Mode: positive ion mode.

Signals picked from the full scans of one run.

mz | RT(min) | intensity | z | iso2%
165.992 | 14.33 | 2.1e1 | - | -
102.131 | 14.33 | 8.1e0 | - | -
690.657 | 14.33 | 7.3e0 | - | -
549.408 | 14.34 | 1.8e1 | - | -
141.979 | 14.35 | 5.4e1 | - | -
114.015 | 14.35 | 1.4e1 | - | -
536.512 | 14.35 | 7.1e0 | - | -
145.958 | 14.37 | 2.2e1 | - | -
144.982 | 14.37 | 1.5e1 | - | -
241.890 | 14.38 | 1.9e1 | - | -
552.542 | 14.38 | 1.0e1 | - | -
101.009 | 14.39 | 1.3e1 | - | -
594.575 | 14.39 | 1.2e1 | - | -
142.993 | 14.40 | 1.8e1 | - | -
658.616 | 14.41 | 9.9e0 | - | -
488.387 | 14.42 | 7.1e0 | - | -
554.460 | 14.43 | 7.5e0 | - | -
636.625 | 14.44 | 9.2e0 | - | -
101.072 | 14.44 | 2.5e1 | - | -
364.331 | 14.44 | 1.3e1 | - | -
496.486 | 14.45 | 1.0e1 | - | -
624.631 | 14.45 | 1.0e1 | - | -
522.510 | 14.45 | 1.0e1 | - | -
113.516 | 14.45 | 7.9e0 | - | -
707.490 | 14.45 | 7.1e0 | - | -
245.881 | 14.46 | 2.8e1 | - | -
102.508 | 14.46 | 7.1e0 | - | -
468.450 | 14.47 | 1.2e1 | - | -
338.336 | 14.48 | 1.4e1 | - | -
494.472 | 14.48 | 1.3e1 | - | -
141.982 | 14.49 | 3.9e1 | - | -
526.422 | 14.49 | 1.2e1 | - | -
241.882 | 14.49 | 1.7e1 | - | -
110.020 | 14.49 | 1.6e1 | - | -
137.962 | 14.49 | 1.0e1 | - | -
609.614 | 14.49 | 9.1e0 | - | -
367.181 | 14.50 | 1.8e1 | - | -
730.560 | 14.50 | 7.1e0 | - | -
452.397 | 14.52 | 1.6e1 | - | -
291.895 | 14.52 | 8.4e0 | - | -
